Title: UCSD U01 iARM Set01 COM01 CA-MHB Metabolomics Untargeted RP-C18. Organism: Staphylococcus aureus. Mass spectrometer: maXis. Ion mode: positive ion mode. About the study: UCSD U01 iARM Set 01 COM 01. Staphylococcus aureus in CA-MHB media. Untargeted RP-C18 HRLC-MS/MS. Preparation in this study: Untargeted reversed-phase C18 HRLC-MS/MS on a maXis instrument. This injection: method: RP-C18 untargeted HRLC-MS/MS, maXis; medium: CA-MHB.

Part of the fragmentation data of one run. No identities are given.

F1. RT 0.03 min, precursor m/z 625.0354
623.0316 20
622.0288 100
558.0176 4
540.0062 10
477.9891 4

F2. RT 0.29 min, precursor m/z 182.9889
141.9637 16
136.9582 39
131.9777 43
118.9467 36
116.9768 20
115.9856 14
113.9679 100
97.9743 94
74.9586 8
72.9434 8

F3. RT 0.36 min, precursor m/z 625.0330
623.0322 19
622.0295 100
558.0164 4
540.0071 10
477.9906 4

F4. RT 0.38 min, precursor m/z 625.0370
623.0316 20
622.0291 100
558.0167 4
540.0065 10
477.9903 4

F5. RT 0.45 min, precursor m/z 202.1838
202.1850 26
176.9821 4
146.1244 3
123.1200 7
103.0999 7
102.0963 100
85.0705 14
84.0878 9
81.0765 8

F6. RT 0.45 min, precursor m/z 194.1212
194.1217 7
136.0522 11
135.0484 100
107.0542 52
105.0523 3

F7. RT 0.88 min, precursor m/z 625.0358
623.0316 20
622.0289 100
558.0167 4
540.0063 10
477.9892 4

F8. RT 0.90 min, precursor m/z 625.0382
623.0317 22
622.0291 100
558.0164 4
540.0061 11
477.9899 4

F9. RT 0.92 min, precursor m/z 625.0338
623.0323 20
622.0294 100
558.0174 4
540.0070 11
477.9898 5

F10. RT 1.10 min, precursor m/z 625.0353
623.0315 19
622.0292 100
558.0169 4
540.0065 10
477.9904 4

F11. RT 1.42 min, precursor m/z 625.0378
623.0323 22
622.0293 100
558.0166 4
540.0062 11
477.9893 4

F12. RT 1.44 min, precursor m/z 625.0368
623.0322 20
622.0294 100
558.0180 4
540.0067 11
477.9894 4

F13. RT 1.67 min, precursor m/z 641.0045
603.0379 15
602.0244 100
582.0215 15

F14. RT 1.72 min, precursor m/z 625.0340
623.0316 20
622.0290 100
558.0159 4
540.0062 10
477.9899 4

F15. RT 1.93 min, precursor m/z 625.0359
623.0321 20
622.0294 100
558.0173 4
540.0067 11
477.9897 4

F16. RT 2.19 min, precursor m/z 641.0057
602.0207 100

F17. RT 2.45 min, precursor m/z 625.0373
623.0320 20
622.0292 100
558.0175 4
540.0064 10
477.9890 4

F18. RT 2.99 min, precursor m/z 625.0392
623.0322 22
622.0292 100
558.0157 4
540.0063 11
477.9897 4

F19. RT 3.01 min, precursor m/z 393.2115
393.2103 100
297.4941 9
276.4839 8

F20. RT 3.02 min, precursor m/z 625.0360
623.0320 19
622.0289 100
558.0171 4
540.0060 11
477.9896 4

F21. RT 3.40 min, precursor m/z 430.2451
430.2447 15
242.1410 6
217.1292 14
216.1260 100
176.0968 5
159.0688 32
123.1210 18
115.0428 13
102.0963 4
99.0498 5

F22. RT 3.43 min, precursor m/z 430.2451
430.2472 10
242.1419 6
217.1291 11
216.1262 100
176.0947 4
159.0692 29
123.1215 16
115.0429 14
102.0960 6
99.0488 8

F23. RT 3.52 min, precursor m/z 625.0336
623.0317 20
622.0290 100
558.0161 4
540.0063 11
477.9899 4

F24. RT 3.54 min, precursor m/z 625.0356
623.0322 20
622.0292 100
558.0175 4
540.0062 10
477.9900 4

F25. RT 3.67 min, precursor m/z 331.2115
331.2117 100
329.1972 13

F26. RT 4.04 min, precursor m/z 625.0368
623.0316 20
622.0291 100
558.0165 4
540.0061 10
477.9897 4

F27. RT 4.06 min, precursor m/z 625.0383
623.0321 21
622.0291 100
558.0173 4
540.0065 12
477.9906 5

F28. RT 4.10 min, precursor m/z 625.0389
623.0323 22
622.0294 100
558.0173 4
540.0062 12
477.9897 5

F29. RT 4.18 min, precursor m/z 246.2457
246.2464 100
228.2351 16
148.0908 7
124.0926 9
106.0918 8
88.0807 12
70.0724 5

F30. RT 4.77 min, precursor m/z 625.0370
623.0320 20
622.0292 100
558.0165 4
540.0067 11
477.9897 4

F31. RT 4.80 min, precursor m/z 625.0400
623.0323 22
622.0293 100
558.0178 4
540.0064 11
477.9894 4

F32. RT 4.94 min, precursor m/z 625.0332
623.0324 20
622.0294 100
558.0178 4
540.0068 11
477.9897 4

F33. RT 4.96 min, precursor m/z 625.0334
623.0324 20
622.0292 100
558.0165 4
540.0060 10
477.9896 4

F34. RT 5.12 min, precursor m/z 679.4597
679.4608 100
679.3389 3

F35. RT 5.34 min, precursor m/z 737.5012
737.5063 100
737.4056 3

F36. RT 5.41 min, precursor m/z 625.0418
623.0330 21
622.0295 100
558.0180 4
540.0068 11
477.9904 4

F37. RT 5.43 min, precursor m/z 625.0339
623.0322 20
622.0297 100
558.0173 4
540.0067 11
477.9903 4

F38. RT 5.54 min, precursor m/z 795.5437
795.5449 100

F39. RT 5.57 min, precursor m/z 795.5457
795.5460 100

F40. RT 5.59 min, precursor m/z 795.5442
795.5453 100
795.4447 3
794.5164 1

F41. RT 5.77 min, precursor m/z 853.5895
853.5859 100

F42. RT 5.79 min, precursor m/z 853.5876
853.7570 2
853.5850 100
853.4407 2

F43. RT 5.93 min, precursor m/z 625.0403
623.0327 21
622.0297 100
558.0162 4
540.0068 11
477.9905 4

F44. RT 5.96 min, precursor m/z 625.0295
623.0322 20
622.0297 100
558.0175 4
540.0065 10
477.9900 4

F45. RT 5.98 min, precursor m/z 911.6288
911.6277 100
117.0942 3

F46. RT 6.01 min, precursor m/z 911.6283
911.6274 100
911.5204 4

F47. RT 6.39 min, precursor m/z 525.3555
525.3515 100
177.1175 5
89.0640 7

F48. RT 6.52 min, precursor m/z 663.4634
663.4646 100
607.3997 4
551.3301 4
496.2704 3
495.2708 11
439.2059 4

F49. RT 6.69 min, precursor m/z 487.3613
487.3624 100
485.1174 8

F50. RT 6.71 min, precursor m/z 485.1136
485.1150 100
301.0640 31

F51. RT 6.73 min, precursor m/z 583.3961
583.3947 100
558.0156 13
475.9883 2
368.3511 3
117.0944 3

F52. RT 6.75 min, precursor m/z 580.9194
368.3572 52
175.1380 63
117.0956 100
102.0968 24

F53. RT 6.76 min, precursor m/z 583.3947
583.3948 100
558.0169 10
369.3584 2
368.3563 8
286.2818 2

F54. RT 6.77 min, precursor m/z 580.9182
369.3604 34
368.3526 100
311.2978 44
117.0964 67

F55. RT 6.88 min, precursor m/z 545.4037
545.4042 100
528.4728 1

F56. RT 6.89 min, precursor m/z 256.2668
256.2677 100
228.8985 6
210.8894 4
172.1736 3
130.1275 4
115.9690 4
102.0969 12
100.0799 4
88.0806 13

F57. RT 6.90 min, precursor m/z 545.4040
545.4047 100
528.4830 1

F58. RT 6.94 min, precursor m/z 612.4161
612.4162 100
389.2528 2
117.0965 1

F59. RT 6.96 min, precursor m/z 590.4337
590.4368 100
233.1799 20
175.1377 51
157.1283 19
117.0951 50

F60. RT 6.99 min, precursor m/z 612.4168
612.4162 100
609.3490 5
355.0783 5
299.0679 7

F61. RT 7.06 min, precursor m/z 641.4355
641.4364 100
255.1572 2
117.0930 3

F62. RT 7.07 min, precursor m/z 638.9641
233.1862 40
175.1366 76
157.1071 59
117.0962 100

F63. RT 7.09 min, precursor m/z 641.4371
641.4368 100
505.3332 1
447.2920 1
389.2537 1
175.1345 2
117.0948 2
81.0375 1

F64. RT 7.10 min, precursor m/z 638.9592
233.1768 38
175.1372 39
117.0956 100

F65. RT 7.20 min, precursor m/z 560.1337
560.1331 100
358.0689 15
357.0695 16
302.0626 15
301.0609 15
300.0663 10
227.0444 8
225.0604 16
224.0657 12
223.0675 9

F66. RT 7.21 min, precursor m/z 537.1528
371.1053 21
357.0708 28
356.0731 39
355.0723 100
300.0659 19
299.0645 71
286.0124 20
285.0130 68
225.0461 38
223.0672 61

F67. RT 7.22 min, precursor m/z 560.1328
560.1324 100
359.0618 11
358.0713 16
301.0667 19
288.0102 13
287.0108 15
227.0422 12
225.0676 21
225.0467 11
224.0664 14

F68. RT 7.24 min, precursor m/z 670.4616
670.4592 100
175.1371 2
117.0967 4

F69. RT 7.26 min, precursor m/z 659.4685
607.3963 41
552.3337 8
551.3303 68
496.2715 9
495.2671 100
439.2056 28
383.1413 6
233.1788 12
175.1371 23
117.0967 46

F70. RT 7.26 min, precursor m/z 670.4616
670.4600 100
667.4581 1
313.2062 1
255.1630 1
233.1795 2
175.1364 3
117.0953 3

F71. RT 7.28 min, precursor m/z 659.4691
608.3976 11
607.3928 56
551.3312 72
496.2710 10
495.2684 100
439.2072 42
233.1766 14
175.1378 30
117.0955 49
81.0373 10

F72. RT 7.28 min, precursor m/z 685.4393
685.4378 100
552.3289 1

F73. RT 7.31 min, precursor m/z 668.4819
610.3992 33
609.3982 54
563.3720 31
553.3434 65
497.2742 90
496.2718 31
440.2094 38
233.1795 75
175.1358 81
117.0961 100

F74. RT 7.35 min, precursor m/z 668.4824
665.4655 31
609.3974 69
553.3365 98
552.3311 88
498.2846 29
497.2765 100
496.2702 66
495.2673 31
440.2092 43
117.0954 52

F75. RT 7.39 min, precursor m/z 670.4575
670.4588 100
355.0685 7
254.1658 6
233.1783 7
175.1396 7
87.0478 5

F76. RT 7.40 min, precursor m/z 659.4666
607.3936 44
552.3329 9
551.3312 80
496.2732 13
495.2677 100
440.2068 3
439.2047 38
383.1516 5
363.1720 3
117.0968 4

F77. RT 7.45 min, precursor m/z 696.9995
447.2914 22
389.2542 18
313.2021 18
291.2176 25
233.1764 37
215.1501 18
186.1252 21
175.1375 84
157.1093 20
117.0953 100

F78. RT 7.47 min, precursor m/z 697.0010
389.2558 23
371.2418 26
331.2066 17
291.2197 40
233.1753 40
186.1285 32
175.1366 100
117.0961 90
99.0844 17
81.0369 20

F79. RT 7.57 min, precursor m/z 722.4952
686.4418 22
685.4385 100
664.4581 18
663.4557 32
608.3973 16
607.3911 33
552.3329 12
551.3285 37
496.2760 12
495.2670 27

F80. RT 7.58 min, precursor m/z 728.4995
728.5004 99
687.4424 12
686.4392 52
685.4379 100
117.0959 6

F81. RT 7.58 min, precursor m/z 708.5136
664.4554 34
663.4548 86
608.3957 49
607.3938 100
552.3339 41
551.3292 97
495.2676 56
233.1794 17
175.1370 27
117.0954 48

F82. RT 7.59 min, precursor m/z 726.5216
687.4460 12
686.4407 47
685.4354 100
664.4574 6
608.3959 6
607.3895 5
552.3323 7
551.3267 5
495.2646 4
117.0950 8

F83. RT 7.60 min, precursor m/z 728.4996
728.5009 100
687.4429 8
686.4401 25
685.4368 57
233.1766 3
186.1270 2
175.1358 3
117.0966 6

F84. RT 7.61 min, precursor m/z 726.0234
686.4413 47
685.4368 100
664.4603 8
608.3940 8
607.3926 10
552.3329 7
551.3286 12
495.2656 11
175.1358 8
117.0964 12

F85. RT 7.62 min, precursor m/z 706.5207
664.4643 29
663.4561 84
608.3952 26
607.3911 100
552.3329 27
551.3299 70
496.2748 20
495.2678 48
175.1367 44
117.0955 65

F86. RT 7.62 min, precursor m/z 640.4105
640.4113 100
617.4054 10
311.2990 6
87.0508 6

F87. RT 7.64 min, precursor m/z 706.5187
664.4594 39
663.4547 85
608.3954 33
607.3928 96
552.3339 22
551.3309 100
495.2692 64
233.1796 22
175.1387 46
117.0952 59

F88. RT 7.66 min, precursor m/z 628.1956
371.1039 20
359.0308 25
357.0698 18
356.0733 36
355.0720 100
300.0652 14
299.0640 53
285.0131 39
225.0470 25
223.0669 63

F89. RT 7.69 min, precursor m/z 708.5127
665.4632 16
664.4603 42
663.4540 86
608.3970 54
607.3920 87
552.3322 41
551.3282 100
496.2673 23
495.2645 82
117.0945 17

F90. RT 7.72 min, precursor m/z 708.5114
665.4617 11
664.4536 44
663.4562 89
609.4001 12
608.3957 39
607.3907 100
552.3333 28
551.3292 59
496.2700 22
495.2701 52

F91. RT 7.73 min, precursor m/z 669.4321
669.4305 100
646.9289 4
646.4391 4
554.3386 3
497.2726 4
397.2262 3
227.1353 4
171.1020 3
117.0971 4
87.0496 11

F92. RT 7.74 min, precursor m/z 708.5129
664.4596 40
663.4560 95
609.3921 11
608.4010 39
607.3925 100
552.3373 28
551.3301 63
496.2657 20
495.2662 67
439.2004 9

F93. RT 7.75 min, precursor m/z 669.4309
669.4312 100
667.4526 3
646.4330 5
610.4147 3
498.2888 3
497.2697 4
203.1319 3
171.1033 3
117.0924 3
87.0479 6

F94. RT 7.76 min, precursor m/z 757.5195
757.5217 100
429.2761 1
389.2581 1
313.2002 1
291.2177 1
244.1704 1
233.1789 3
186.1276 2
175.1362 4
117.0960 7

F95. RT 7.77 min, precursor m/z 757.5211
757.5209 100
371.2351 1
313.2005 1
291.2210 1
233.1797 3
175.1357 4
157.1067 1
117.0962 8
115.0813 1
101.0768 1

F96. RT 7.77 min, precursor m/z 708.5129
665.4642 11
664.4590 42
663.4547 93
609.4033 11
608.3971 39
607.3926 100
552.3327 44
551.3292 98
496.2719 25
495.2667 71

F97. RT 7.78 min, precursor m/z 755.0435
313.2010 19
291.2166 17
233.1790 37
215.1464 19
186.1270 25
175.1372 76
157.1081 16
118.1012 18
117.0949 100
115.0810 17

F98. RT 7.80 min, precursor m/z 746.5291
487.3216 14
447.2913 14
255.1577 16
233.1777 44
186.1264 17
175.1371 89
157.1078 17
118.1004 14
117.0957 100
99.0861 13

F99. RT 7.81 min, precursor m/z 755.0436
389.2526 14
313.1989 12
291.2186 13
244.1672 12
233.1777 30
186.1268 36
175.1358 39
157.1083 13
118.1001 12
117.0958 100

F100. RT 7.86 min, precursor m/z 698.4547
698.4543 100
695.7326 2
695.4623 2
675.9757 3
675.9413 3
417.2482 4
355.0750 3
341.1979 3
203.1319 3
87.0516 8
